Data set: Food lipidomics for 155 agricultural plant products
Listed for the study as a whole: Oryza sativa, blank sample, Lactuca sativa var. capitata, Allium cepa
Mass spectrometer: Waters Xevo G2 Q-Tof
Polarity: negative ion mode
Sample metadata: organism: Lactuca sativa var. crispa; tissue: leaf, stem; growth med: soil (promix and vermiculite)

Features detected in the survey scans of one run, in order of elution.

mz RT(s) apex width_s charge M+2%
187.944 530 2.3e2 3 - -
696.468 531 7.3e2 9 - -
692.447 532 1.7e2 2 - -
673.483 532 2.4e2 2 - -
763.464 532 1.9e2 2 - -
320.723 532 2.0e2 2 - -
699.495 532 3.0e2 2 - -
691.440 533 4.2e2 2 - -
791.420 533 3.5e2 2 - -
670.453 533 2.7e2 2 - -
322.718 533 2.6e2 3 - -
110.035 533 1.8e2 1 - -
134.038 533 2.6e2 2 - -
734.455 534 2.2e2 1 - -
123.056 534 1.7e2 2 - -
158.979 534 4.6e2 3 - -
938.536 534 2.9e2 6 - -
870.605 534 1.9e2 2 - -
699.505 534 1.9e2 2 - -
755.426 534 1.7e2 3 - -
697.481 535 6.1e2 1 - -
195.812 535 3.0e2 2 - -
673.482 535 2.1e2 2 - -
781.441 535 1.7e2 2 - -
144.884 535 3.1e2 4 - -
159.976 535 2.1e2 2 - -
187.937 535 1.8e2 1 - -
150.065 536 2.0e2 3 - -
685.472 536 1.6e2 2 - -
691.429 536 3.6e2 3 - -
669.453 536 6.3e2 1 - -
144.880 536 2.6e2 1 - -
120.055 536 2.2e2 2 - -
694.459 537 4.6e2 5 - -
937.529 537 2.3e2 2 - -
870.597 537 1.9e2 1 - -
734.464 537 1.7e2 3 - -
195.816 537 2.0e2 1 - -
148.053 537 1.9e2 2 - -
322.716 537 2.0e2 3 - -
320.719 538 3.3e2 3 - -
123.057 538 2.1e2 2 - -
182.837 538 1.7e2 2 - -
758.443 538 1.6e2 3 - -
729.422 538 2.4e2 5 - -
138.020 538 2.3e2 2 - -
322.708 538 3.1e2 2 - -
199.807 538 1.8e2 2 - -
756.439 539 2.5e2 3 - -
187.939 539 2.2e2 2 - -
137.009 539 2.1e2 3 - -
219.847 539 1.9e2 3 - -
158.978 539 5.2e2 2 - -
180.842 539 5.6e2 3 - -
694.461 539 4.5e2 2 - -
698.483 539 3.1e2 1 - -
142.885 539 2.4e2 3 - -
180.834 540 3.9e2 2 - -
124.050 540 1.9e2 3 - -
195.810 540 2.4e2 2 - -
769.448 540 2.0e2 2 - -
953.505 541 1.9e2 1 - -
106.043 541 1.9e2 2 - -
187.941 541 2.8e2 2 - -
937.527 541 2.4e2 2 - -
697.475 542 6.1e2 2 - -
134.038 542 2.1e2 1 - -
938.531 542 1.7e2 1 - -
694.459 542 4.2e2 3 - -
673.479 542 4.0e2 9 - -
115.918 542 1.7e2 2 - -
107.029 542 1.6e2 2 - -
696.467 542 6.4e2 3 - -
757.446 543 3.6e2 1 - -
120.057 543 1.6e2 4 - -
793.442 543 2.5e2 2 - -
231.936 543 2.0e2 2 - -
144.880 544 3.5e2 1 - -
697.487 544 5.1e2 3 - -
698.481 544 3.0e2 3 - -
870.629 544 2.6e2 1 - -
123.057 544 2.5e2 1 - -
106.040 544 2.2e2 4 - -
197.810 544 3.1e2 3 - -
699.499 545 3.0e2 2 - -
320.717 545 2.5e2 3 - -
758.450 545 1.7e2 2 - -
142.881 545 2.4e2 1 - -
1351.868 546 2.0e2 4 - -
670.450 546 4.8e2 4 - -
697.475 546 6.8e2 3 - -
734.456 546 2.9e2 2 - -
791.422 546 2.4e2 1 - -
124.051 547 2.3e2 3 - -
219.846 547 2.2e2 1 - -
197.804 547 2.5e2 2 - -
937.528 547 2.3e2 3 - -
127.050 547 2.1e2 2 - -
791.412 547 1.8e2 2 - -
672.459 548 5.8e2 2 - -
320.719 548 2.2e2 2 - -
127.054 548 1.7e2 3 - -
199.804 549 3.8e2 2 - -
201.959 549 2.2e2 3 - -
870.626 549 1.9e2 4 - -
320.710 549 3.5e2 3 - -
691.437 549 3.0e2 1 - -
322.713 549 2.3e2 2 - -
123.059 549 2.1e2 3 - -
842.592 550 2.2e2 2 - -
697.481 550 6.4e2 5 - -
106.039 550 2.9e2 3 - -
187.942 550 2.1e2 6 - -
324.715 551 2.1e2 1 - -
793.431 551 2.4e2 2 - -
148.056 552 2.6e2 1 - -
672.471 552 6.5e2 5 - -
830.709 552 5.4e2 4 - -
197.809 552 4.4e2 3 - -
699.500 552 1.9e2 1 - -
829.712 552 6.1e2 4 - -
696.470 553 6.2e2 8 - -
195.811 553 4.8e2 2 - -
694.458 553 4.3e2 4 - -
142.885 553 4.3e2 3 - -
769.433 553 2.5e2 1 - -
180.860 553 2.4e2 2 - -
322.713 553 2.1e2 1 - -
158.976 553 6.6e2 8 - -
106.043 553 1.7e2 2 - -
144.875 554 4.5e2 2 - -
195.814 554 4.8e2 2 - -
144.883 554 3.7e2 2 - -
123.058 554 3.3e2 2 - -
812.405 554 3.1e2 2 - -
133.041 554 2.4e2 2 - -
975.812 554 4.9e2 3 - -
697.489 555 4.5e2 2 - -
670.458 555 3.9e2 4 - -
199.806 555 2.2e2 2 - -
673.478 556 4.2e2 3 - -
937.519 556 2.5e2 2 - -
139.010 556 1.9e2 2 - -
100.938 556 3.8e2 2 - -
756.435 556 3.1e2 2 - -
127.051 556 1.9e2 8 - -
793.424 557 2.4e2 2 - -
754.430 557 2.0e2 3 - -
123.061 557 1.9e2 1 - -
187.942 557 5.5e2 1 - -
698.460 558 1.7e2 1 - -
199.806 558 1.6e2 1 - -
734.461 558 2.6e2 2 - -
697.472 558 5.1e2 3 - -
139.056 558 2.2e2 2 - -
674.455 558 1.8e2 1 - -
158.979 559 6.6e2 5 - -
951.498 559 2.1e2 3 - -
975.818 559 4.7e2 3 - -
106.040 559 1.9e2 4 - -
146.963 559 2.7e2 1 - -
122.038 559 1.9e2 1 - -
137.028 560 1.6e2 2 - -
144.884 560 3.7e2 4 - -
136.056 560 3.2e2 3 - -
123.057 561 2.9e2 2 - -
139.006 561 1.6e2 3 - -
791.413 561 2.8e2 2 - -
322.716 561 3.0e2 3 - -
691.440 561 3.7e2 2 - -
106.044 562 3.6e2 5 - -
755.432 562 1.8e2 1 - -
673.484 562 3.2e2 2 - -
734.459 562 1.6e2 3 - -
144.880 562 3.1e2 5 - -
231.932 562 2.0e2 3 - -
109.039 562 5.3e2 4 - -
769.428 562 1.7e2 2 - -
120.054 562 1.7e2 1 - -
195.813 563 2.4e2 1 - -
975.811 563 2.3e2 1 - -
127.055 563 2.1e2 2 - -
187.944 563 2.0e2 3 - -
792.416 563 1.9e2 4 - -
101.935 563 2.3e2 1 - -
739.460 563 1.6e2 2 - -
697.479 563 5.0e2 4 - -
136.050 564 1.8e2 3 - -
123.054 564 1.6e2 1 - -
187.936 564 5.1e2 2 - -
142.883 565 3.2e2 1 - -
698.483 565 3.0e2 2 - -
144.881 565 1.8e2 1 - -
673.482 565 3.1e2 2 - -
699.488 566 3.2e2 3 - -
696.467 566 6.7e2 11 - -
729.414 566 1.6e2 3 - -
791.429 566 2.5e2 3 - -
756.445 567 3.0e2 4 - -
939.533 567 1.9e2 2 - -
